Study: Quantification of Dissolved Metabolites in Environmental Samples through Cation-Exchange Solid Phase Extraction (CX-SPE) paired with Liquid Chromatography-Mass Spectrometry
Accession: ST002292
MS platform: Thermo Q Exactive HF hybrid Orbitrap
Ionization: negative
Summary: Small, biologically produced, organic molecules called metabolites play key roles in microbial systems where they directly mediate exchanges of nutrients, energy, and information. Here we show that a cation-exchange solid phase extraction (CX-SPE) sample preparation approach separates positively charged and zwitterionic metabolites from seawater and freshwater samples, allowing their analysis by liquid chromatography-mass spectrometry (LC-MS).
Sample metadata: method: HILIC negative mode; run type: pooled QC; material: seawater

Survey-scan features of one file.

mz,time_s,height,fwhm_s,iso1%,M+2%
243.100,733,8.5e4,10,-,-
180.078,733,8.4e4,6,-,-
156.996,733,8.4e4,4,-,-
112.039,733,8.4e4,9,-,-
203.057,733,8.3e4,14,-,-
176.046,733,7.8e4,6,-,-
211.074,733,7.5e4,16,-,-
217.073,733,7.4e4,7,-,-
115.050,733,7.3e4,5,-,-
162.078,733,7.3e4,6,-,-
110.071,733,7.2e4,5,-,-
241.084,733,7.1e4,5,-,-
199.074,733,7.0e4,10,-,-
74.961,733,6.9e4,20,-,-
176.083,733,6.8e4,11,-,-
229.085,733,6.8e4,7,-,-
137.046,733,6.6e4,5,-,-
188.094,733,6.1e4,18,-,-
98.966,733,5.9e4,22,-,-
139.062,733,5.8e4,6,-,-
255.101,733,5.7e4,13,-,-
168.077,733,5.6e4,10,-,-
116.034,733,5.6e4,8,-,-
112.003,733,5.5e4,5,-,-
126.019,733,5.5e4,9,-,-
115.029,733,5.5e4,7,-,-
215.094,733,5.5e4,15,-,-
162.030,733,5.4e4,11,-,-
141.066,733,5.2e4,11,-,-
93.017,733,5.2e4,48,-,-
158.055,733,5.1e4,14,-,-
227.185,733,5.1e4,11,-,-
172.051,733,5.1e4,9,-,-
158.035,733,5.0e4,34,-,-
132.020,733,4.8e4,17,-,-
218.105,733,4.6e4,9,-,-
93.045,733,4.6e4,6,-,-
127.014,733,4.5e4,13,-,-
164.065,733,4.2e4,51,-,-
230.069,733,3.8e4,13,-,-
76.003,733,3.7e4,11,-,-
252.101,733,3.7e4,15,-,-
152.035,733,3.6e4,78,-,-
223.074,733,3.5e4,13,-,-
149.071,733,3.5e4,9,-,-
61.010,733,3.4e4,10,-,-
257.940,734,3.4e4,35,-,-
114.004,735,5.4e4,6,-,-
94.004,735,4.7e4,13,-,-
199.018,736,6.8e4,12,-,-
107.037,736,4.0e4,8,-,-
110.984,736,3.7e4,22,-,-
114.004,737,7.5e4,11,-,-
61.036,737,6.0e4,34,-,-
483.949,737,3.5e4,23,-,-
111.970,739,1.3e5,8,-,-
78.973,739,4.2e4,41,-,-
300.905,740,7.6e4,63,-,-
61.027,740,7.0e4,15,-,-
80.974,742,4.7e4,21,-,-
160.949,742,3.7e4,232,-,-
84.044,742,3.4e4,13,-,-
114.935,743,1.1e5,27,-,-
181.014,745,8.6e4,29,-,-
315.042,746,1.6e5,10,14,-
159.030,746,7.4e4,22,-,-
98.966,746,3.5e4,32,-,-
82.960,747,3.4e4,47,-,-
134.894,748,7.2e4,4,-,-
99.925,748,4.3e4,8,-,-
126.030,748,4.0e4,20,-,-
242.105,748,3.9e4,18,-,-
182.047,748,3.9e4,23,-,-
176.057,748,3.8e4,13,-,-
137.046,748,3.6e4,11,-,-
230.105,748,3.5e4,36,-,-
137.940,749,2.0e5,63,-,-
125.899,749,8.4e4,13,-,-
343.996,749,6.9e4,13,-,-
156.030,750,8.5e4,12,-,-
61.998,751,6.9e4,106,-,-
167.053,752,3.4e4,55,-,-
166.014,753,4.8e4,18,-,-
171.006,753,4.2e4,17,-,-
241.085,753,4.2e4,10,-,-
228.070,755,4.4e4,94,-,-
227.185,755,3.5e4,22,-,-
214.082,756,1.6e5,7,-,-
94.997,756,4.0e4,139,-,-
375.132,759,1.8e5,11,-,-
397.114,759,5.0e4,12,-,-
212.018,759,4.9e4,82,-,-
352.147,760,2.5e5,11,-,-
389.127,760,1.9e5,10,-,-
416.146,760,1.4e5,11,-,-
481.097,761,5.2e4,13,-,-
176.046,762,4.0e4,25,-,-
391.124,763,6.2e4,10,-,-
129.019,763,5.7e4,38,-,-
155.036,764,4.5e4,40,-,-
